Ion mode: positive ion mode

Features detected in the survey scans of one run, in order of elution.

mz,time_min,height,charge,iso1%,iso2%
226.952,16.03,2.6e1,-,-,-
601.553,16.03,1.8e1,-,-,-
657.603,16.03,1.4e1,-,-,-
645.607,16.04,2.6e1,-,-,-
649.639,16.04,2.5e1,-,-,-
617.581,16.04,2.3e1,-,-,-
457.285,16.04,2.0e1,-,-,-
603.577,16.04,2.0e1,-,-,-
486.494,16.04,1.7e1,-,-,-
492.447,16.04,1.2e1,-,-,-
646.623,16.05,4.5e1,-,-,-
684.650,16.05,2.3e1,-,-,-
547.505,16.05,1.8e1,-,-,-
105.955,16.05,1.2e1,-,-,-
525.525,16.06,2.4e1,-,-,-
626.566,16.06,1.9e1,-,-,-
570.484,16.06,1.0e1,-,-,-
621.618,16.07,3.3e1,-,-,-
678.686,16.07,2.9e1,-,-,-
611.622,16.07,2.7e1,-,-,-
583.610,16.07,1.8e1,-,-,-
613.546,16.07,1.4e1,-,-,-
647.462,16.07,1.4e1,-,-,-
124.088,16.07,1.3e1,-,-,-
632.621,16.08,5.0e1,-,-,-
140.997,16.08,2.9e1,-,-,-
691.713,16.08,2.5e1,-,-,-
597.610,16.08,2.4e1,-,-,-
223.994,16.08,2.4e1,-,-,-
532.488,16.08,2.2e1,-,-,-
113.014,16.08,2.1e1,-,-,-
714.695,16.08,2.0e1,-,-,-
521.494,16.08,1.4e1,-,-,-
705.704,16.08,1.3e1,-,-,-
744.730,16.08,1.3e1,-,-,-
662.665,16.08,3.6e1,-,-,-
651.661,16.08,2.6e1,-,-,-
494.468,16.08,1.7e1,-,-,-
701.668,16.08,1.5e1,-,-,-
571.601,16.08,1.3e1,-,-,-
500.526,16.08,1.1e1,-,-,-
413.269,16.09,3.1e1,-,-,-
611.629,16.09,3.1e1,-,-,-
656.626,16.09,2.9e1,-,-,-
215.128,16.09,1.9e1,-,-,-
558.501,16.09,1.8e1,-,-,-
149.027,16.09,1.0e1,-,-,-
740.693,16.10,1.4e1,-,-,-
165.993,16.10,1.2e1,-,-,-
419.315,16.10,1.1e1,-,-,-
537.516,16.11,2.5e1,-,-,-
112.086,16.11,1.6e1,-,-,-
562.533,16.12,5.0e1,-,-,-
560.519,16.12,3.5e1,-,-,-
556.579,16.12,2.8e1,-,-,-
612.529,16.12,2.2e1,-,-,-
589.547,16.12,1.7e1,-,-,-
689.673,16.12,1.6e1,-,-,-
470.469,16.12,1.1e1,-,-,-
536.521,16.13,4.7e1,1,47,-
577.553,16.13,2.9e1,-,-,-
692.701,16.13,2.8e1,-,-,-
686.656,16.13,2.4e1,-,-,-
597.629,16.13,2.2e1,-,-,-
142.989,16.13,1.7e1,-,-,-
595.597,16.13,2.7e1,-,-,-
539.544,16.13,2.3e1,-,-,-
535.504,16.13,2.2e1,-,-,-
700.670,16.13,2.2e1,-,-,-
102.128,16.13,2.0e1,-,-,-
665.687,16.13,1.7e1,-,-,-
648.643,16.14,5.1e1,-,-,-
593.599,16.14,2.9e1,-,-,-
549.524,16.14,2.3e1,-,-,-
559.497,16.14,1.4e1,-,-,-
652.668,16.15,3.2e1,-,-,-
614.562,16.15,2.6e1,-,-,-
541.557,16.15,2.1e1,-,-,-
129.992,16.15,1.9e1,-,-,-
673.640,16.15,1.4e1,-,-,-
568.450,16.15,1.1e1,-,-,-
595.467,16.15,1.0e1,-,-,-
624.637,16.16,4.7e1,-,-,-
632.611,16.16,4.7e1,-,-,-
646.633,16.16,4.1e1,-,-,-
588.551,16.16,3.9e1,-,-,-
659.630,16.16,1.8e1,-,-,-
553.551,16.17,3.2e1,-,-,-
688.667,16.17,2.5e1,-,-,-
645.619,16.17,2.4e1,-,-,-
584.607,16.17,2.3e1,-,-,-
575.528,16.17,2.1e1,-,-,-
112.090,16.17,1.8e1,-,-,-
521.478,16.17,1.6e1,-,-,-
641.572,16.17,1.3e1,-,-,-
579.569,16.18,4.3e1,-,-,-
638.663,16.18,4.1e1,-,-,-
607.600,16.18,3.6e1,-,-,-
572.520,16.18,2.9e1,-,-,-
559.383,16.18,1.4e1,-,-,-
